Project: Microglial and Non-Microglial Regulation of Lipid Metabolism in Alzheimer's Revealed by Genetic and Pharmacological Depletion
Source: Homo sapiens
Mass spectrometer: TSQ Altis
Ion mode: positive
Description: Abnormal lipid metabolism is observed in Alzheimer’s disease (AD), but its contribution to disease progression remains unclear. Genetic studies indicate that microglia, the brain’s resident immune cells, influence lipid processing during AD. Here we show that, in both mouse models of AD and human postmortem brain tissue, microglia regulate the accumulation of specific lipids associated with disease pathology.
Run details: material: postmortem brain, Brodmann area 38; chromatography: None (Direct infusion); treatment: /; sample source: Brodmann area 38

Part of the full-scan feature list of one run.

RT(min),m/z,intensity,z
0.13,541.3,7.5e5,-
0.19,597.9,5.0e5,-
0.23,572.7,7.6e5,-
0.23,583.5,7.4e5,-
0.24,556.6,5.7e5,-
0.25,555.9,3.9e5,-
0.27,595.2,1.3e6,-
0.28,476.5,2.0e5,-
0.32,438.3,1.5e6,-
0.32,382.2,1.3e6,-
0.33,383.2,3.7e6,-
0.33,427.2,1.4e6,-
0.33,428.2,1.3e6,-
0.33,591.8,5.4e5,-
0.35,341.1,2.0e6,-
0.35,441.2,1.6e6,-
0.35,535.3,1.4e6,1
0.35,484.3,1.3e6,-
0.35,534.4,1.1e6,-
0.35,314.2,9.1e5,-
0.35,485.2,9.0e5,-
0.35,413.1,8.7e5,-
0.35,417.3,8.5e5,-
0.35,412.2,3.2e5,-
0.36,265.1,4.0e6,-
0.36,206.0,3.3e6,-
0.36,524.3,2.7e6,1
0.36,523.3,2.5e6,-
0.36,582.4,1.7e6,1
0.36,415.2,1.2e6,-
0.36,316.1,1.1e6,-
0.36,416.2,1.1e6,-
0.36,315.1,9.3e5,-
0.36,317.1,8.3e5,-
0.36,473.3,8.2e5,-
0.36,452.2,7.1e5,1
0.36,472.3,6.9e5,-
0.36,264.2,6.4e5,-
0.36,436.1,2.6e5,-
0.36,401.3,2.2e5,-
0.36,533.8,1.4e5,-
0.36,478.6,6.5e4,-
0.36,398.0,4.1e4,-
0.37,269.1,4.2e6,-
0.37,270.1,2.6e6,-
0.37,230.1,2.3e6,-
0.37,560.3,2.3e6,1
0.37,405.2,2.2e6,1
0.37,231.0,1.7e6,-
0.37,462.2,8.6e5,-
0.37,361.1,8.2e5,-
0.37,407.2,7.5e5,-
0.37,360.3,6.9e5,-
0.37,458.2,6.8e5,1
0.37,232.0,5.5e5,-
0.37,404.4,5.3e5,-
0.37,482.2,4.8e5,-
0.37,512.2,4.3e5,-
0.37,423.2,3.9e5,-
0.37,300.1,3.5e5,-
0.37,481.3,2.1e5,-
0.37,509.6,1.7e5,-
0.39,268.1,2.5e6,-
0.39,347.1,2.0e6,-
0.39,249.1,1.6e6,-
0.39,414.2,1.5e6,-
0.39,293.1,1.2e6,-
0.39,216.0,1.2e6,-
0.39,348.1,1.0e6,-
0.39,515.2,9.5e5,-
0.39,444.2,8.5e5,-
0.39,556.3,8.1e5,-
0.39,516.2,7.8e5,-
0.39,307.1,7.4e5,1
0.39,445.2,5.9e5,-
0.39,346.2,5.7e5,-
0.39,382.2,5.3e5,-
0.39,292.2,2.6e5,-
0.39,566.8,1.6e5,-
0.39,567.9,1.4e5,-
0.40,285.1,3.3e6,-
0.40,439.2,3.1e6,1
0.40,351.1,2.3e6,-
0.40,350.2,2.1e6,-
0.40,596.4,1.9e6,1
0.40,526.3,1.4e6,-
0.40,286.1,1.3e6,-
0.40,438.4,1.1e6,-
0.40,527.3,8.5e5,-
0.40,323.1,6.8e5,-
0.40,528.2,6.3e5,-
0.40,487.3,6.0e5,1
0.40,353.1,4.7e5,-
0.40,388.2,3.6e5,-
0.40,598.9,1.5e5,-
0.40,533.0,1.2e5,-
0.40,513.9,7.1e4,-
0.40,489.7,4.0e4,-
0.41,379.2,3.1e6,1
0.41,233.0,2.6e6,1
